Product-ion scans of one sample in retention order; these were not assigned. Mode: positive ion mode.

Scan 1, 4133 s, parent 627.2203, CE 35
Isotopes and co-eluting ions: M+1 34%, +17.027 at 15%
368.1890 ... 21%
443.1749 ... 17%
477.3618 ... 15%
488.5367 ... 30%
534.9092 ... 22%
562.7537 ... 27%
594.4672 ... 15%
595.5359 ... 16%
608.3567 ... 56%
609.2670 ... 100%

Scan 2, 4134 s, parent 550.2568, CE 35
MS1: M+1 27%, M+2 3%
179.0904 ... 3%
199.1351 ... 5%
243.2208 ... 3%
274.1333 ... 39%
277.1943 ... 100%
308.1077 ... 6%
403.3255 ... 61%
421.1544 ... 20%
475.3336 ... 14%
532.3146 ... 5%

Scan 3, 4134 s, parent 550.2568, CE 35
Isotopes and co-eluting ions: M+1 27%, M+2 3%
274.1008 ... 47%
277.1805 ... 100%
278.2964 ... 24%
308.0981 ... 6%
403.2692 ... 66%
404.3629 ... 20%
421.0522 ... 22%
422.0933 ... 6%
475.2572 ... 15%
532.2563 ... 8%

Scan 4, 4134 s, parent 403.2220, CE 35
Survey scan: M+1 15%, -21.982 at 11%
211.1269 ... 29%
225.1839 ... 19%
274.2948 ... 31%
340.2757 ... 12%
357.2336 ... 11%
358.2220 ... 12%
368.2813 ... 23%
375.3777 ... 34%
385.3258 ... 37%
386.2690 ... 100%

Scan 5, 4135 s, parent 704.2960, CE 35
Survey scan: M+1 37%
227.1623 ... 17%
325.2903 ... 10%
343.4062 ... 20%
361.3195 ... 67%
362.3105 ... 20%
412.3487 ... 30%
501.3576 ... 52%
519.4485 ... 52%
685.6749 ... 16%
686.3332 ... 100%

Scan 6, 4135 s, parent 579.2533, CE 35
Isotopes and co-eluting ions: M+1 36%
300.1542 ... 22%
368.1119 ... 15%
385.2491 ... 34%
410.2325 ... 18%
411.2682 ... 25%
433.3505 ... 68%
450.3279 ... 21%
534.4888 ... 14%
561.5738 ... 44%
562.3254 ... 100%

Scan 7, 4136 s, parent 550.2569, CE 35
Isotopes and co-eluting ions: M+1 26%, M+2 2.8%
199.1069 ... 4%
259.2900 ... 2%
274.0995 ... 34%
277.1877 ... 100%
308.2317 ... 4%
318.3193 ... 3%
403.2993 ... 59%
421.0757 ... 19%
475.4478 ... 15%
532.3477 ... 8%

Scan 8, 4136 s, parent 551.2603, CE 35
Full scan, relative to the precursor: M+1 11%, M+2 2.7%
199.0448 ... 6%
274.0834 ... 49%
277.1669 ... 100%
278.2275 ... 16%
308.0815 ... 6%
403.2686 ... 63%
404.3115 ... 15%
421.0576 ... 24%
475.2771 ... 14%
532.3190 ... 6%

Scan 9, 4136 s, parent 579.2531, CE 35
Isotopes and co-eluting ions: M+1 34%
300.0898 ... 22%
368.1670 ... 15%
385.2760 ... 37%
410.2597 ... 15%
411.2388 ... 24%
427.3770 ... 16%
433.2557 ... 76%
450.3035 ... 19%
561.4416 ... 30%
562.3353 ... 100%

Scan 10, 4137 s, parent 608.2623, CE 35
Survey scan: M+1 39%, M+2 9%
274.1025 ... 10%
316.3537 ... 6%
401.3164 ... 24%
404.2671 ... 19%
419.2376 ... 28%
460.2566 ... 10%
461.2764 ... 33%
473.3049 ... 10%
479.1826 ... 6%
548.3219 ... 100%

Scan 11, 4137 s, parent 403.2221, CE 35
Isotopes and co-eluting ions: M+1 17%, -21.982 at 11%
211.0700 ... 34%
225.0423 ... 17%
234.1338 ... 10%
274.1927 ... 30%
357.2487 ... 12%
358.2695 ... 10%
367.8407 ... 13%
375.3673 ... 35%
385.3020 ... 41%
386.2856 ... 100%

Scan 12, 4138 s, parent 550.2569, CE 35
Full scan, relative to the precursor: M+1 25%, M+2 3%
179.0081 ... 3%
199.1870 ... 4%
243.1951 ... 3%
274.1840 ... 37%
277.1679 ... 100%
308.0909 ... 5%
403.2896 ... 61%
421.2375 ... 15%
475.3514 ... 14%
532.3486 ... 5%

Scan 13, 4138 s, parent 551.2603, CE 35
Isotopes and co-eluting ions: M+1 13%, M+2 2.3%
199.1197 ... 5%
274.0803 ... 48%
275.0795 ... 5%
277.1546 ... 100%
278.2810 ... 18%
403.2917 ... 66%
404.3831 ... 14%
421.0305 ... 25%
475.2936 ... 13%
532.3472 ... 7%

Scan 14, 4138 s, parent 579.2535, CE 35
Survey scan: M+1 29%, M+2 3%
300.1973 ... 24%
368.1498 ... 17%
385.2250 ... 35%
410.2488 ... 16%
411.2937 ... 20%
433.3905 ... 73%
450.2585 ... 17%
534.3723 ... 17%
561.5271 ... 32%
562.4381 ... 100%

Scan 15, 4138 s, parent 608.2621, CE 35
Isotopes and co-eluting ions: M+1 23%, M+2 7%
274.0958 ... 9%
316.2462 ... 10%
401.3375 ... 21%
404.3453 ... 17%
419.3444 ... 26%
460.7267 ... 11%
461.4532 ... 32%
473.4011 ... 14%
479.0234 ... 9%
548.3007 ... 100%

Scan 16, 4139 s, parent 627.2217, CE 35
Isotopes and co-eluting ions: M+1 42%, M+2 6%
365.2296 ... 24%
443.4682 ... 86%
449.4332 ... 29%
461.1118 ... 73%
488.7037 ... 100%
563.3543 ... 35%
580.6589 ... 27%
581.7463 ... 33%
608.3250 ... 52%
609.3105 ... 92%

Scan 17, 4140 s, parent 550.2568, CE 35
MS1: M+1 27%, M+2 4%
199.0776 ... 4%
243.1778 ... 4%
274.0444 ... 40%
277.2614 ... 100%
308.1033 ... 6%
318.1931 ... 3%
403.3744 ... 64%
421.2000 ... 14%
475.4198 ... 15%
532.2903 ... 6%

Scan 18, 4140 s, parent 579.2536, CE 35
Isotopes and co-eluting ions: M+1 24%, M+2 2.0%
300.2396 ... 25%
368.2908 ... 16%
385.1907 ... 34%
404.3399 ... 16%
411.1703 ... 18%
427.3465 ... 18%
433.3143 ... 76%
450.3021 ... 22%
561.5723 ... 38%
562.3463 ... 100%

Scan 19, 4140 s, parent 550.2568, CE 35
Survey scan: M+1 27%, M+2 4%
274.0980 ... 40%
275.2071 ... 5%
277.1966 ... 100%
278.2108 ... 18%
308.0478 ... 6%
403.3116 ... 53%
404.4106 ... 20%
421.0815 ... 19%
422.2079 ... 5%
475.3546 ... 12%

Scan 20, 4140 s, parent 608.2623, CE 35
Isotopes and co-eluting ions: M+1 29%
274.1274 ... 7%
275.2110 ... 8%
316.2086 ... 9%
401.2922 ... 22%
404.3382 ... 17%
419.2906 ... 28%
461.1504 ... 42%
473.3494 ... 12%
533.4656 ... 8%
548.3188 ... 100%

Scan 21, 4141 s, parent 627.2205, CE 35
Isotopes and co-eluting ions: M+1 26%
241.0349 ... 28%
443.3041 ... 100%
460.4227 ... 47%
461.1160 ... 60%
507.3568 ... 25%
566.4599 ... 30%
582.4834 ... 40%
607.7040 ... 35%
608.4523 ... 49%
609.3638 ... 94%

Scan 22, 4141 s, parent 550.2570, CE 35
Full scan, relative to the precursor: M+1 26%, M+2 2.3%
199.0716 ... 3%
243.2738 ... 3%
274.0899 ... 34%
277.1642 ... 100%
308.1057 ... 5%
318.2542 ... 3%
403.3217 ... 61%
421.1843 ... 16%
475.4370 ... 15%
532.3049 ... 6%

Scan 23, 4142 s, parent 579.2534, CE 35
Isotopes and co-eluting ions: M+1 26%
300.1440 ... 23%
368.2240 ... 16%
385.2149 ... 30%
411.2946 ... 20%
427.2952 ... 16%
433.3627 ... 68%
450.3260 ... 21%
534.3828 ... 19%
561.3297 ... 28%
562.2984 ... 100%

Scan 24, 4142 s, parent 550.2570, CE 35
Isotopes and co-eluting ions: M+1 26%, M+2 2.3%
199.1167 ... 5%
274.1106 ... 53%
277.1598 ... 100%
278.2736 ... 14%
308.1820 ... 6%
403.3038 ... 69%
404.3777 ... 16%
421.1082 ... 24%
475.3304 ... 15%
532.3304 ... 6%

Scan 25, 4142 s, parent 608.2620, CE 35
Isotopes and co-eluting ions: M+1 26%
316.1978 ... 9%
401.2615 ... 23%
404.3807 ... 14%
419.2938 ... 32%
460.8595 ... 10%
461.4725 ... 32%
473.3881 ... 12%
479.2201 ... 11%
533.4061 ... 6%
548.3848 ... 100%

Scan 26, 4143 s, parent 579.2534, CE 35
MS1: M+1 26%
300.1947 ... 19%
385.1578 ... 32%
410.2308 ... 15%
411.2454 ... 17%
427.2320 ... 15%
433.3197 ... 88%
450.2988 ... 18%
561.5943 ... 27%
562.3668 ... 100%
563.3481 ... 23%

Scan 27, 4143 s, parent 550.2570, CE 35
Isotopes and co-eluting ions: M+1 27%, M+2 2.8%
179.0075 ... 3%
199.0496 ... 4%
259.2733 ... 2%
274.1782 ... 40%
277.2615 ... 100%
308.2782 ... 6%
403.3040 ... 68%
421.1019 ... 19%
475.4321 ... 17%
532.4393 ... 7%

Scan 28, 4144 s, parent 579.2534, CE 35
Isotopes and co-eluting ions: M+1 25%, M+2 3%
300.1465 ... 24%
385.2661 ... 32%
404.3253 ... 15%
410.2006 ... 19%
411.2420 ... 21%
433.3272 ... 67%
450.2513 ... 24%
534.3770 ... 17%
561.3204 ... 24%
562.3318 ... 100%

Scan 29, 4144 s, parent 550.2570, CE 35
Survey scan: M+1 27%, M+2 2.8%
274.0924 ... 53%
275.1125 ... 9%
277.1793 ... 100%
278.2407 ... 39%
403.3044 ... 88%
404.4050 ... 42%
421.1287 ... 22%
422.1721 ... 9%
475.2991 ... 16%
533.2969 ... 9%

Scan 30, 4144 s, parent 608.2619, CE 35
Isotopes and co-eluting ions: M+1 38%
275.2481 ... 9%
316.2880 ... 10%
401.2241 ... 25%
404.3121 ... 19%
419.3851 ... 42%
460.5214 ... 8%
461.3108 ... 42%
479.2099 ... 15%
533.3836 ... 7%
548.3249 ... 100%

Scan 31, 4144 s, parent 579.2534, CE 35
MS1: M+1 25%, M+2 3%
300.1717 ... 22%
385.1570 ... 32%
411.2539 ... 17%
427.3029 ... 16%
433.2710 ... 91%
434.2911 ... 22%
534.4067 ... 14%
561.6255 ... 29%
562.3402 ... 100%
563.4188 ... 29%

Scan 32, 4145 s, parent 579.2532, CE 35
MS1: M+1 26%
300.1424 ... 18%
385.1834 ... 30%
411.2689 ... 19%
427.2990 ... 13%
433.2831 ... 78%
450.3195 ... 19%
519.2600 ... 13%
534.3625 ... 16%
561.4227 ... 28%
562.4365 ... 100%

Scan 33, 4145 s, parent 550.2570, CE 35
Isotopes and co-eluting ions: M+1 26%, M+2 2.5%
199.1336 ... 6%
243.3007 ... 3%
274.1794 ... 39%
277.1696 ... 100%
308.1694 ... 6%
318.3251 ... 3%
403.2932 ... 83%
421.0773 ... 18%
475.3801 ... 20%
532.3815 ... 7%

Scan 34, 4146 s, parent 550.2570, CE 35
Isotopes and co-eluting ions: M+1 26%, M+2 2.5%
274.1368 ... 43%
275.1726 ... 8%
277.1773 ... 100%
278.2344 ... 21%
308.1609 ... 7%
403.2778 ... 79%
404.3685 ... 26%
421.0676 ... 25%
475.3043 ... 13%
476.3765 ... 7%

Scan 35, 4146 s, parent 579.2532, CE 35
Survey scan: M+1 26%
300.0226 ... 17%
368.2057 ... 14%
385.1695 ... 28%
411.2853 ... 18%
433.2532 ... 100%
434.3391 ... 14%
450.3209 ... 16%
561.6053 ... 26%
562.3795 ... 94%
563.2912 ... 28%

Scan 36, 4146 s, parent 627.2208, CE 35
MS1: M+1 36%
443.2648 ... 97%
449.5015 ... 28%
461.1124 ... 76%
488.1807 ... 34%
581.2517 ... 32%
594.5267 ... 26%
599.6464 ... 27%
603.9892 ... 25%
608.6422 ... 100%
609.3965 ... 82%

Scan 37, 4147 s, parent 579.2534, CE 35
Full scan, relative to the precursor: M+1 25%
300.1109 ... 18%
385.2103 ... 28%
410.2125 ... 14%
411.2648 ... 13%
427.3653 ... 13%
433.2673 ... 67%
450.2292 ... 24%
534.3528 ... 14%
561.5461 ... 28%
562.3787 ... 100%

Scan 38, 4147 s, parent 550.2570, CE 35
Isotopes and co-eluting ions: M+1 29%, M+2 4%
199.1586 ... 5%
243.1706 ... 3%
274.0901 ... 37%
277.1639 ... 100%
308.1661 ... 8%
318.2819 ... 5%
403.2790 ... 99%
421.1035 ... 26%
475.3784 ... 18%
532.2813 ... 9%

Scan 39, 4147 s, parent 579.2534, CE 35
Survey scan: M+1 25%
300.1408 ... 17%
368.0645 ... 12%
385.1974 ... 18%
404.2650 ... 13%
411.1744 ... 18%
433.2698 ... 100%
450.3403 ... 14%
561.5688 ... 27%
562.3484 ... 90%
563.4156 ... 24%

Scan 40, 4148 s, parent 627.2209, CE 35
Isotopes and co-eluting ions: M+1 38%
443.3320 ... 44%
461.0667 ... 92%
479.3868 ... 26%
487.9586 ... 47%
488.7855 ... 43%
507.2518 ... 25%
561.9785 ... 24%
581.4340 ... 39%
608.4996 ... 84%
609.3647 ... 100%

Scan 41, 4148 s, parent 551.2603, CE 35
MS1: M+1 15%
274.0815 ... 43%
277.1636 ... 84%
278.1701 ... 33%
403.3098 ... 100%
404.3625 ... 49%
421.1464 ... 29%
450.3163 ... 9%
475.3636 ... 16%
476.4149 ... 14%
533.5148 ... 11%

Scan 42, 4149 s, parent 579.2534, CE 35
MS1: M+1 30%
300.1325 ... 20%
385.1930 ... 30%
404.3848 ... 14%
410.2596 ... 17%
411.2826 ... 17%
427.3170 ... 17%
433.3038 ... 67%
450.2902 ... 15%
561.4296 ... 25%
562.4146 ... 100%

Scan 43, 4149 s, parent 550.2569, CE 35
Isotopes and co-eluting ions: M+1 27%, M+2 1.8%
199.0304 ... 4%
274.1387 ... 31%
277.2072 ... 85%
308.1984 ... 8%
318.2444 ... 3%
403.2800 ... 100%
421.0899 ... 23%
475.3124 ... 18%
531.5595 ... 4%
532.3313 ... 10%

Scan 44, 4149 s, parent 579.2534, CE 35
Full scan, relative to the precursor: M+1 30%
300.1771 ... 15%
368.2012 ... 12%
385.1383 ... 21%
411.2947 ... 17%
433.2889 ... 100%
434.3680 ... 10%
450.3003 ... 15%
561.6039 ... 20%
562.3770 ... 72%
563.3393 ... 19%

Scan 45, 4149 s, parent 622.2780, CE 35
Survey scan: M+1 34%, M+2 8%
475.3496 ... 100%
493.3377 ... 2%

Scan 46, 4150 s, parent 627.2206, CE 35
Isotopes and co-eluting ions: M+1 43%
443.2318 ... 53%
449.3495 ... 23%
461.0923 ... 30%
477.9593 ... 54%
479.4295 ... 32%
488.7383 ... 40%
582.6475 ... 28%
595.6528 ... 26%
599.5161 ... 43%
609.1882 ... 100%

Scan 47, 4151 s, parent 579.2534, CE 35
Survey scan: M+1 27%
368.1793 ... 22%
385.2094 ... 32%
404.3361 ... 16%
411.2067 ... 16%
427.2902 ... 16%
433.4468 ... 73%
450.2939 ... 24%
534.4346 ... 16%
561.5768 ... 29%
562.4437 ... 100%

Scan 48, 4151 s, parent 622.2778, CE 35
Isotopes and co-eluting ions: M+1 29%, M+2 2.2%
475.3384 ... 100%
493.3412 ... 3%

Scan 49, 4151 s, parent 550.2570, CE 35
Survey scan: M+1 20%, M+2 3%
199.0730 ... 3%
274.1252 ... 19%
277.1835 ... 65%
308.1746 ... 4%
318.2747 ... 3%
403.2719 ... 100%
421.1809 ... 21%
475.3654 ... 14%
531.7230 ... 6%
532.4566 ... 7%

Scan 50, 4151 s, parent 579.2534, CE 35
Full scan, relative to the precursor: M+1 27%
368.1687 ... 11%
385.2039 ... 21%
411.3016 ... 14%
427.3289 ... 11%
433.3154 ... 100%
434.3490 ... 13%
450.2868 ... 14%
561.5922 ... 24%
562.3416 ... 75%
563.4238 ... 21%

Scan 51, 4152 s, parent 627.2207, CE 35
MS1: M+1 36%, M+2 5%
443.2586 ... 100%
460.6624 ... 31%
461.3926 ... 28%
477.3632 ... 41%
478.7394 ... 63%
479.3698 ... 76%
480.4240 ... 24%
488.4504 ... 40%
609.2007 ... 96%
617.6222 ... 30%

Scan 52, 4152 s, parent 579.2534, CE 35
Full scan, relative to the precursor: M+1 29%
300.0301 ... 19%
368.1504 ... 13%
385.1982 ... 29%
411.2522 ... 17%
427.3315 ... 14%
433.2949 ... 75%
450.3704 ... 20%
534.4355 ... 16%
561.5754 ... 32%
562.4225 ... 100%

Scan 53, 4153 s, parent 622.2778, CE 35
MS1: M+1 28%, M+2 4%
475.3470 ... 100%
493.1274 ... 3%

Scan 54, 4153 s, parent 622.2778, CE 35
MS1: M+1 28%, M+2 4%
475.3605 ... 100%
476.3578 ... 28%
493.2644 ... 4%

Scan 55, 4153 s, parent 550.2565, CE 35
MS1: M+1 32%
179.0506 ... 3%
199.1311 ... 3%
274.1570 ... 16%
277.2811 ... 49%
308.1225 ... 5%
403.2586 ... 100%
421.2048 ... 12%
475.4139 ... 15%
531.5245 ... 5%
532.3945 ... 6%

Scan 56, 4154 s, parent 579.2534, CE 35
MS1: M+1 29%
300.1495 ... 12%
385.1727 ... 21%
404.1923 ... 12%
427.3102 ... 11%
433.2949 ... 100%
434.4227 ... 14%
450.2438 ... 14%
561.5353 ... 23%
562.3838 ... 75%
563.4459 ... 17%

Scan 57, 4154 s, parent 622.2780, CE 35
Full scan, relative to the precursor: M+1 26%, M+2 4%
475.3686 ... 100%
493.2089 ... 3%

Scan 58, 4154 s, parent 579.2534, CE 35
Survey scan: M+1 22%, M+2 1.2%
300.1825 ... 25%
385.1526 ... 21%
410.3220 ... 15%
411.2984 ... 16%
427.3615 ... 14%
433.3248 ... 58%
450.3447 ... 17%
534.3326 ... 15%
561.3304 ... 26%
562.3224 ... 100%

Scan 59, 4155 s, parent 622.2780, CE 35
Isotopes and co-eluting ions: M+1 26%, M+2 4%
475.3169 ... 100%
476.3347 ... 27%
493.1393 ... 4%

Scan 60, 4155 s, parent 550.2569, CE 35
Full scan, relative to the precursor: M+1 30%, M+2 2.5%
179.0814 ... 4%
274.1222 ... 13%
277.1976 ... 43%
308.1822 ... 6%
403.2457 ... 100%
420.5134 ... 4%
421.3015 ... 13%
475.4332 ... 12%
531.6521 ... 6%
532.4492 ... 7%

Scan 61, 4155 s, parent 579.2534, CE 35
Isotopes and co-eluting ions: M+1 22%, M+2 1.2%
300.0549 ... 14%
385.2188 ... 17%
411.1755 ... 14%
427.2083 ... 11%
433.3192 ... 100%
434.2822 ... 11%
450.3146 ... 15%
561.5385 ... 22%
562.3718 ... 72%
563.4151 ... 21%

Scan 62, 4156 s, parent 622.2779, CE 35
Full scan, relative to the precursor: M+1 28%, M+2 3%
475.3274 ... 100%
493.2303 ... 3%

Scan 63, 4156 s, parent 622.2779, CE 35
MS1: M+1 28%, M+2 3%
475.3540 ... 100%
476.4518 ... 21%
493.1794 ... 4%

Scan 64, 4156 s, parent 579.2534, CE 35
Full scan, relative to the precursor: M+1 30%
300.0352 ... 20%
385.3066 ... 24%
410.2123 ... 13%
411.2646 ... 16%
427.2097 ... 13%
433.2739 ... 64%
450.3004 ... 20%
534.4031 ... 13%
561.5142 ... 26%
562.4063 ... 100%

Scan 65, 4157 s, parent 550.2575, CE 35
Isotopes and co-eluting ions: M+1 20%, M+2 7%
274.1801 ... 11%
277.2426 ... 29%
308.0101 ... 3%
403.2836 ... 100%
421.0797 ... 15%
475.3498 ... 11%
532.3550 ... 6%

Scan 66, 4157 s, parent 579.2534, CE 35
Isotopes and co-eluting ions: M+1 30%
300.1479 ... 12%
385.2199 ... 20%
410.2245 ... 13%
411.2064 ... 13%
427.3275 ... 12%
433.2773 ... 100%
450.3408 ... 13%
561.3590 ... 18%
562.3444 ... 77%
563.3494 ... 22%

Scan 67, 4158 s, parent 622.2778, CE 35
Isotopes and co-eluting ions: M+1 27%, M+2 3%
475.3409 ... 100%
493.1923 ... 2%

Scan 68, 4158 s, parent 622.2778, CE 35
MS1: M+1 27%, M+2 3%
475.3165 ... 100%
476.3268 ... 26%
493.1485 ... 4%

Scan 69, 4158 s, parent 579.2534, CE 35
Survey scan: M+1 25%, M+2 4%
300.1792 ... 17%
368.1332 ... 14%
385.2285 ... 28%
404.2880 ... 15%
410.2555 ... 14%
411.3188 ... 15%
433.2077 ... 74%
450.2972 ... 16%
561.5531 ... 34%
562.3491 ... 100%

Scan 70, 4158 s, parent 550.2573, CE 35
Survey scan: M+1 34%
179.0598 ... 2%
274.1556 ... 7%
277.2509 ... 17%
308.2377 ... 4%
318.1766 ... 2%
403.3417 ... 100%
421.2647 ... 10%
475.4026 ... 10%
531.2857 ... 2%
532.3234 ... 7%

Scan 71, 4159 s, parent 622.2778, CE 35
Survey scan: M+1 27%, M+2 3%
475.3370 ... 22%
476.3444 ... 100%
477.3397 ... 28%
494.2942 ... 4%

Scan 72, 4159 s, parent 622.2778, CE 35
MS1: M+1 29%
475.3447 ... 100%
493.2026 ... 3%

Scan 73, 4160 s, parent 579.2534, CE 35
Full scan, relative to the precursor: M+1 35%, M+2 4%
300.1827 ... 18%
385.3099 ... 30%
427.2573 ... 15%
432.7467 ... 15%
433.3790 ... 59%
450.3563 ... 21%
519.3405 ... 11%
534.3455 ... 16%
561.4714 ... 29%
562.4130 ... 100%

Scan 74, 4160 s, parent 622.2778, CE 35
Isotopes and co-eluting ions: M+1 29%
475.3399 ... 22%
476.3558 ... 100%
477.3591 ... 25%
494.2629 ... 2%

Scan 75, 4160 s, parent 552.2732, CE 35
179.0704 ... 8%
277.2906 ... 4%
308.1986 ... 5%
403.3024 ... 3%
405.3485 ... 100%
423.1664 ... 42%
477.3778 ... 15%
534.4396 ... 4%

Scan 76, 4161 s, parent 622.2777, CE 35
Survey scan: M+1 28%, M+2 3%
475.3593 ... 100%
476.3345 ... 26%
493.1154 ... 4%

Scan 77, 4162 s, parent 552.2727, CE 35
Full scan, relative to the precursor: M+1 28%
179.0321 ... 8%
277.1941 ... 4%
308.1925 ... 5%
405.3524 ... 100%
423.2582 ... 43%
477.3749 ... 13%
534.2292 ... 3%

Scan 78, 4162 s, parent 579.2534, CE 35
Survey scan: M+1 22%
300.1579 ... 24%
368.2056 ... 18%
385.2735 ... 31%
410.2053 ... 16%
411.2151 ... 17%
433.2756 ... 91%
450.2788 ... 26%
534.3861 ... 22%
561.6696 ... 45%
562.4601 ... 100%

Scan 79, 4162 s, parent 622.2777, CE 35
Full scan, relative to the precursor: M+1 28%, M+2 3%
475.3450 ... 22%
476.3359 ... 100%
477.3361 ... 27%
494.2288 ... 3%

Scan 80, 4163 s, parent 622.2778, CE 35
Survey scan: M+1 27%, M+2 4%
475.3571 ... 100%
493.1634 ... 3%

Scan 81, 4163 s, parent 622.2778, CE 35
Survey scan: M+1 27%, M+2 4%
475.3610 ... 100%
476.3523 ... 24%
493.1623 ... 4%

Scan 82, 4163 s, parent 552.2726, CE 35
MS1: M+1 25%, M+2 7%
179.1136 ... 9%
277.1757 ... 3%
308.2065 ... 4%
405.2593 ... 100%
423.1974 ... 40%
477.3138 ... 15%
534.4602 ... 2%

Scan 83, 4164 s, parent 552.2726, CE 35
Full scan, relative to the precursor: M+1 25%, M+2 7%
179.0729 ... 12%
277.1107 ... 4%
308.0891 ... 6%
405.3057 ... 100%
406.4005 ... 50%
423.2056 ... 48%
424.2012 ... 20%
477.3472 ... 12%
478.4233 ... 7%
535.3109 ... 3%

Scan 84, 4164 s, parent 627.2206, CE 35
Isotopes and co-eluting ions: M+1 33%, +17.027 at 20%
365.2993 ... 16%
443.2873 ... 13%
477.4785 ... 29%
478.4994 ... 37%
479.5140 ... 100%
480.5456 ... 27%
506.1818 ... 24%
507.1855 ... 13%
608.5740 ... 30%
609.5069 ... 18%

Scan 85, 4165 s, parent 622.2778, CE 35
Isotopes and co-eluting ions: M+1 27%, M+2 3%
475.3385 ... 100%
493.2112 ... 3%

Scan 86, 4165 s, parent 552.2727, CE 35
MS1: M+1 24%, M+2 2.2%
179.0585 ... 8%
277.2469 ... 3%
308.1580 ... 4%
405.2867 ... 100%
423.1838 ... 39%
477.3043 ... 14%
534.4152 ... 2%

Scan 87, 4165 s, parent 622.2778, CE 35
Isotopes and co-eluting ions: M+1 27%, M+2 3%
475.3589 ... 100%
476.4009 ... 23%
493.1580 ... 4%

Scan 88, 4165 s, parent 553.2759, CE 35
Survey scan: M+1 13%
162.0527 ... 2%
179.0345 ... 11%
277.1830 ... 3%
308.1446 ... 6%
405.3098 ... 100%
406.3078 ... 53%
423.1895 ... 46%
424.2641 ... 20%
477.3832 ... 10%
478.3975 ... 9%

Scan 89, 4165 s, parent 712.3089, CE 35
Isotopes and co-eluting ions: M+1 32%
226.1004 ... 3%
238.1286 ... 9%
256.1756 ... 6%
274.0886 ... 33%
403.2867 ... 72%
421.1889 ... 23%
628.4233 ... 35%
658.4193 ... 15%
676.2955 ... 11%
694.2278 ... 100%

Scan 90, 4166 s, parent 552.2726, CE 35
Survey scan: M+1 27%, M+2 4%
179.0750 ... 7%
277.2170 ... 3%
308.1517 ... 5%
405.2962 ... 100%
423.2795 ... 40%
477.3317 ... 14%

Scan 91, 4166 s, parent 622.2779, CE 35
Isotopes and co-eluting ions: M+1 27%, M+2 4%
475.3582 ... 100%
493.1475 ... 3%

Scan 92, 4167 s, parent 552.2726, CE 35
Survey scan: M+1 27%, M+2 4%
162.0698 ... 2%
178.9815 ... 12%
277.1770 ... 4%
308.1110 ... 5%
405.3355 ... 100%
406.3440 ... 62%
423.2176 ... 51%
424.1991 ... 22%
477.3632 ... 12%
478.4810 ... 9%

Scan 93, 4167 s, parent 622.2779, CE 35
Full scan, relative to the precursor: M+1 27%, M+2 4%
475.3667 ... 100%
476.3531 ... 26%
493.1746 ... 4%

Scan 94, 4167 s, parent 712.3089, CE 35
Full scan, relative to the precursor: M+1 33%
238.1048 ... 11%
256.0098 ... 8%
274.0612 ... 36%
403.2911 ... 93%
421.1328 ... 35%
628.3553 ... 39%
658.3508 ... 17%
676.2789 ... 18%
693.7021 ... 20%
694.3760 ... 100%

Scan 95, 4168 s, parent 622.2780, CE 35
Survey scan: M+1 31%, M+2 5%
475.3491 ... 100%
493.1039 ... 2%

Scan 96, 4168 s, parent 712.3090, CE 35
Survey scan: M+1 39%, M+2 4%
238.1251 ... 11%
256.0374 ... 7%
274.1445 ... 31%
403.2927 ... 81%
421.2933 ... 24%
531.1340 ... 3%
628.3280 ... 41%
658.3419 ... 23%
676.3403 ... 13%
694.2639 ... 100%

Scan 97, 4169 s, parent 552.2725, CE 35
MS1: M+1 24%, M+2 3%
179.0611 ... 10%
277.1426 ... 3%
308.1946 ... 5%
405.3158 ... 100%
406.3241 ... 37%
423.1852 ... 50%
424.2643 ... 11%
477.3705 ... 14%
478.3927 ... 6%

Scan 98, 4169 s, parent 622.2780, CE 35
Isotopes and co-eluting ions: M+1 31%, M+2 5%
475.3293 ... 100%
476.3258 ... 25%
493.2732 ... 4%

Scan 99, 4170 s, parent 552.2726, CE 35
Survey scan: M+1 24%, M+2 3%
179.0602 ... 7%
277.1139 ... 3%
308.2306 ... 5%
405.2996 ... 100%
423.1793 ... 39%
477.3268 ... 14%

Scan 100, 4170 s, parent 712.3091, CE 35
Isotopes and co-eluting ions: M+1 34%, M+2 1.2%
238.1121 ... 11%
256.1338 ... 5%
274.0902 ... 29%
403.3082 ... 72%
421.1173 ... 22%
628.3699 ... 35%
658.3165 ... 16%
676.3728 ... 13%
694.2616 ... 100%

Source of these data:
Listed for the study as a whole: Petroselinum crispum, blank sample
Mass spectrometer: LTQ-FT (Thermo Fisher Scientific)
Run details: cultivar: Paramount; treatment: cultivation shelf grown; tissue: root; organism: Petroselinum crispum
Project: LC-MS analysis of parsley
Repository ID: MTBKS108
